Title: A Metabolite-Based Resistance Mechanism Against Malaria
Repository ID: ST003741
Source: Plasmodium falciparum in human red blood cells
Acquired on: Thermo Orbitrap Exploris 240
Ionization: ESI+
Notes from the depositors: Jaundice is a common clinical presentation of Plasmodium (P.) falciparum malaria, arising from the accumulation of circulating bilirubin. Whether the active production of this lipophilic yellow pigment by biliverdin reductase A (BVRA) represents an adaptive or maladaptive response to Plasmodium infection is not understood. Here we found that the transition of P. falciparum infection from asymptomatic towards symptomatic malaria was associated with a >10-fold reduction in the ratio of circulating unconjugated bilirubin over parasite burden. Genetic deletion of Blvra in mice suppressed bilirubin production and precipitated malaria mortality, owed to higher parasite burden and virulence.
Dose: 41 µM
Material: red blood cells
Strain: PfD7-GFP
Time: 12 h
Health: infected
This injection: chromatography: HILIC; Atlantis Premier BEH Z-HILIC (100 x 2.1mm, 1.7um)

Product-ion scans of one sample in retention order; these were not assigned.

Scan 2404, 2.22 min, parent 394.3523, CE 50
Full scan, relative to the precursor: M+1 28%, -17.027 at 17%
118.7255 : 999
146.7531 : 968
68.1149 : 961
95.1347 : 938
159.6802 : 884
69.0151 : 881
153.7240 : 870
224.5541 : 835
70.4168 : 808
65.1682 : 778

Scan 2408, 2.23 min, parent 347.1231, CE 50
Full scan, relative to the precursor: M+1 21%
347.1212 : 999
125.4848 : 947
112.2627 : 946
265.7704 : 855

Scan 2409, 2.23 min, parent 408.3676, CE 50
56.3762 : 999
64.8158 : 979
154.0033 : 930
116.3991 : 924
191.3804 : 844

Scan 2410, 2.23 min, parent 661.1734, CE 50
498.1520 : 999
557.1642 : 568
485.1422 : 508
544.1578 : 495
483.1287 : 417
616.1755 : 368
484.1367 : 365
497.1442 : 354
558.1648 : 324
617.1823 : 323
543.1420 : 190
162.9931 : 188
594.7561 : 180
326.2428 : 179
131.9705 : 174
300.8899 : 172
443.8668 : 154

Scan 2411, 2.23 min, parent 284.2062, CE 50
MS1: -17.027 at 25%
110.7204 : 999
179.6338 : 989
130.9127 : 978
106.0114 : 973
134.0544 : 893

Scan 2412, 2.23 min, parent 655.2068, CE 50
535.9636 : 999
346.0051 : 916
277.8685 : 812
312.7372 : 808

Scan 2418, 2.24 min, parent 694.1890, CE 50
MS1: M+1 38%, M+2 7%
616.1758 : 999
557.1603 : 824
498.1497 : 503
497.1430 : 322
112.9258 : 82
198.9908 : 75

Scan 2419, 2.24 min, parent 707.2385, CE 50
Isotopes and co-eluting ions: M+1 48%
617.1818 : 999
494.5110 : 884
377.1750 : 724
471.7032 : 710

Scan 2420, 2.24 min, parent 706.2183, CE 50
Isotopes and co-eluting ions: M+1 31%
616.1741 : 999
498.1533 : 813
557.1641 : 756
521.1432 : 307
457.4944 : 287
106.0574 : 254

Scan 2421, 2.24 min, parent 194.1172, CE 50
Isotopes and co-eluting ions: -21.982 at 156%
135.0436 : 999
194.1170 : 599
107.0494 : 270
54.0697 : 240
91.1291 : 223

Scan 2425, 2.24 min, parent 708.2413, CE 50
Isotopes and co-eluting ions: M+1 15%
495.2616 : 999
439.2079 : 647
327.0779 : 600
184.2700 : 512

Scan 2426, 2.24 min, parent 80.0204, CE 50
63.9980 : 999
65.0010 : 912
80.0205 : 910
64.9970 : 558
62.0139 : 554
62.0099 : 459
